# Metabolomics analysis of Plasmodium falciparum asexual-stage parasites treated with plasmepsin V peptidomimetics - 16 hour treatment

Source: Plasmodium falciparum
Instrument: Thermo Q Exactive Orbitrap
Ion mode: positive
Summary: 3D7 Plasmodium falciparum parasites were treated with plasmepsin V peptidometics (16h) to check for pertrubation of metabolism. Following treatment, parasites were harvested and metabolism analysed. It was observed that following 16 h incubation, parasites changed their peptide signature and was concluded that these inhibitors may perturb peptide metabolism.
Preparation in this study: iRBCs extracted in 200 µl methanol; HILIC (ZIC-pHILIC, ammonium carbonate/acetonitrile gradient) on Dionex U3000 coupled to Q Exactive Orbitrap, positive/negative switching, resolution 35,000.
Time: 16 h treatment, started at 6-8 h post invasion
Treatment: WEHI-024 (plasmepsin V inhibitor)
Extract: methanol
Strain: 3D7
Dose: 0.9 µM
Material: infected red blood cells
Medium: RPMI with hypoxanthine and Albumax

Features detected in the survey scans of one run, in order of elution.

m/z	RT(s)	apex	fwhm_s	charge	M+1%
719.462	219	1.8e5	15	1	65
695.460	219	1.6e5	12	-	-
93.060	219	1.4e5	10	-	-
87.840	219	1.0e5	9	-	-
599.497	219	1.0e5	10	-	-
930.603	219	8.9e4	6	-	-
90.058	219	6.2e4	8	-	-
87.615	219	3.9e4	7	-	-
808.509	220	2.9e5	12	1	54
369.351	220	2.4e5	9	-	-
887.561	220	2.1e5	10	-	-
877.558	220	1.5e5	9	1	63
907.524	220	9.3e4	8	-	-
576.506	220	4.3e4	9	-	-
100.510	220	3.5e4	9	-	-
693.523	221	2.3e5	11	-	-
603.532	221	2.2e5	13	1	42
880.589	221	2.2e5	8	1	46
852.556	221	2.0e5	9	-	-
605.549	221	1.7e5	12	-	-
629.605	221	1.0e5	4	-	-
93.284	221	5.5e4	9	-	-
669.333	222	2.4e5	7	-	-
854.488	222	2.1e5	13	-	-
854.571	222	2.1e5	13	-	-
800.549	222	1.9e5	5	-	-
772.520	222	1.8e5	8	1	52
641.302	222	1.5e5	9	-	-
902.573	222	1.4e5	9	-	-
622.611	223	2.6e5	8	-	-
1194.814	223	1.5e5	5	1	99
664.583	223	1.5e5	5	-	-
87.287	223	1.5e5	4	-	-
584.523	223	1.3e5	4	-	-
617.510	224	2.0e5	5	-	-
806.492	224	2.0e5	11	-	-
798.534	224	2.0e5	9	-	-
339.290	224	1.8e5	5	-	-
89.842	224	1.8e5	4	-	-
688.582	224	1.8e5	7	-	-
725.396	224	1.8e5	9	-	-
520.507	224	1.6e5	6	-	-
566.550	225	2.4e5	6	-	-
92.733	225	7.3e4	5	-	-
430.375	226	2.9e5	4	-	-
818.600	226	2.3e5	10	-	-
87.734	226	2.0e5	6	-	-
89.729	226	9.0e4	6	-	-
89.953	226	8.1e4	5	-	-
90.178	227	2.5e5	8	-	-
663.573	227	2.5e5	8	-	-
730.529	227	1.3e5	8	-	-
90.176	227	7.2e4	6	-	-
90.519	227	6.8e4	5	-	-
86.727	228	1.7e5	6	-	-
190.144	229	2.8e5	9	-	-
815.627	229	2.0e5	6	1	74
90.290	229	1.3e5	16	-	-
86.949	230	2.3e5	23	-	-
749.526	231	2.5e5	17	-	-
783.645	231	1.7e5	7	-	-
453.845	231	1.7e5	9	-	-
820.617	232	1.4e5	16	-	-
189.892	232	1.2e5	20	-	-
89.842	233	2.7e5	9	-	-
839.698	233	2.3e5	4	-	-
90.520	233	1.2e5	5	-	-
279.159	235	2.9e5	20	-	-
641.958	235	2.5e5	6	-	-
90.178	235	1.3e5	14	-	-
189.640	235	1.1e5	16	-	-
89.618	236	2.7e5	6	-	-
87.735	236	2.4e5	7	-	-
184.066	236	2.0e5	38	-	-
612.387	237	2.6e5	7	-	-
90.185	237	9.5e4	10	-	-
90.520	238	2.6e5	5	-	-
648.680	238	2.2e5	9	-	-
643.405	239	2.2e5	9	-	-
630.616	239	1.2e5	8	-	-
195.101	239	9.1e4	9	-	-
92.044	239	8.9e4	8	-	-
754.531	239	2.5e5	23	-	-
610.087	239	2.0e5	6	-	-
795.613	239	1.6e5	5	-	-
664.292	240	2.8e5	4	-	-
654.611	240	2.5e5	15	-	-
651.854	240	2.4e5	9	-	-
636.850	240	2.1e5	6	-	-
680.330	241	2.8e5	5	-	-
631.954	241	2.3e5	11	-	-
616.389	241	2.2e5	11	-	-
605.884	241	1.0e5	10	-	-
610.186	242	2.7e5	5	-	-
627.997	242	2.4e5	11	-	-
655.276	242	2.2e5	9	-	-
715.115	242	2.0e5	6	-	-
375.154	242	1.9e5	11	-	-
646.620	243	2.9e5	13	-	-
632.672	243	2.4e5	5	-	-
